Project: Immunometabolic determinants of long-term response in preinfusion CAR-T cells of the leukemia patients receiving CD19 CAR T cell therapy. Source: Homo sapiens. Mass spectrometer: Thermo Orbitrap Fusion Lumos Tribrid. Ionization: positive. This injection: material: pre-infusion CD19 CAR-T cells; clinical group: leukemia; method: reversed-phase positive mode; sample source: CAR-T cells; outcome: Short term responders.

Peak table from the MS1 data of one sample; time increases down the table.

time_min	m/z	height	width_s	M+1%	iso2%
0.03	113.1072	9.5e5	2	-	-
0.03	147.0306	2.4e5	3	-	-
0.05	131.1178	1.3e6	2	-	-
0.05	284.0305	2.1e5	4	-	-
0.06	115.0752	1.1e6	5	-	-
0.06	115.0865	5.4e5	6	-	-
0.06	131.0815	4.7e5	37	-	-
0.09	124.0393	6.4e5	4	-	-
0.10	135.0440	1.3e6	10	-	-
0.10	139.9821	1.2e6	18	-	-
0.10	129.0910	1.2e6	14	-	-
0.10	124.0523	1.2e6	4	-	-
0.10	137.1324	1.1e6	5	-	-
0.10	109.1011	8.8e5	37	-	-
0.10	123.1168	6.6e5	13	-	-
0.10	164.0566	3.4e5	40	-	-
0.10	108.0444	2.5e5	42	-	-
0.10	136.0215	1.9e5	48	-	-
0.10	131.0702	1.8e5	20	-	-
0.10	162.9562	1.8e5	21	-	-
0.11	115.0753	1.1e6	7	-	-
0.11	127.0865	9.6e5	5	-	-
0.11	127.0753	9.0e5	26	-	-
0.11	111.0804	7.8e5	7	-	-
0.11	141.0910	7.3e5	8	-	-
0.11	130.0079	6.5e5	6	-	-
0.11	155.0703	4.8e5	45	-	-
0.11	172.0184	2.4e5	32	-	-
0.11	187.0714	1.9e5	21	-	-
0.12	157.1223	8.8e5	23	9	-
0.12	113.0596	8.4e5	6	-	-
0.12	143.0703	4.6e5	42	-	-
0.12	184.9857	3.7e5	13	-	-
0.12	128.0706	3.7e5	49	-	-
0.13	127.0502	5.1e5	49	-	-
0.13	129.0546	3.5e5	21	-	-
0.13	178.2838	3.3e5	14	-	-
0.13	116.0526	1.8e5	22	-	-
0.14	139.0753	1.0e6	41	10	-
0.14	124.0393	7.3e5	4	-	-
0.14	131.0522	4.2e5	8	-	-
0.14	102.0130	2.2e5	40	-	-
0.15	113.0233	4.6e5	49	-	-
0.15	116.0705	3.9e5	50	-	-
0.15	145.0608	2.9e5	46	-	-
0.15	160.0605	2.4e5	48	-	-
0.15	177.9561	2.3e5	46	-	-
0.15	174.0761	2.1e5	48	-	-
0.15	164.9481	1.7e5	45	-	-
0.16	149.0449	7.2e5	49	-	-
0.16	129.1022	5.1e5	42	-	-
0.16	169.0607	2.8e5	46	-	-
0.16	136.9708	2.6e5	12	-	-
0.16	116.1069	2.2e5	50	-	-
0.16	213.1485	2.2e5	34	-	-
0.16	151.0503	2.1e5	42	-	-
0.16	151.0242	1.8e5	30	-	-
0.17	199.1693	1.3e6	47	-	-
0.17	139.0501	6.3e5	32	-	-
0.17	171.1015	3.9e5	44	-	-
0.18	137.1324	1.0e6	5	-	-
0.18	129.0658	7.4e5	12	-	-
0.18	111.0552	6.6e5	48	-	-
0.18	185.0922	5.9e5	50	-	-
0.18	144.0656	4.7e5	42	-	-
0.18	181.1224	3.7e5	43	-	-
0.18	183.1381	3.4e5	32	-	-
0.18	138.9688	2.7e5	11	-	-
0.18	136.0756	2.7e5	45	-	-
0.18	268.1041	2.7e5	46	-	-
0.18	538.1638	1.8e5	28	-	-
0.19	113.1072	1.3e6	7	-	-
0.19	114.0549	9.6e5	26	-	-
0.19	127.0865	9.2e5	5	-	-
0.19	127.0390	9.0e5	11	-	-
0.19	171.0764	6.4e5	49	-	-
0.19	132.0654	6.1e5	14	-	-
0.19	115.0865	5.8e5	5	-	-
0.19	113.0709	5.5e5	49	-	-
0.19	185.1537	5.3e5	35	-	-
0.19	131.0522	4.4e5	2	-	-
0.19	161.0920	2.1e5	45	-	-
0.19	163.1117	1.7e5	21	-	-
0.20	130.0079	6.8e5	22	-	-
0.20	120.0236	4.8e5	12	-	-
0.20	169.0346	1.8e5	20	-	-
0.21	141.0658	1.2e6	11	-	-
0.21	157.0859	4.2e5	43	-	-
0.21	112.0392	3.4e5	49	-	-
0.21	178.2856	2.9e5	8	-	-
0.21	159.0652	2.3e5	46	-	-
0.22	130.0498	9.6e5	14	-	-
0.22	111.0804	6.1e5	20	-	-
0.22	167.0554	5.1e5	50	-	-
0.22	138.0549	3.6e5	49	-	-
0.22	169.0971	2.6e5	45	-	-
0.22	122.0600	2.6e5	45	-	-
0.22	179.1068	2.1e5	33	-	-
0.23	115.0753	7.5e5	12	-	-
0.23	125.0363	6.1e5	8	-	-
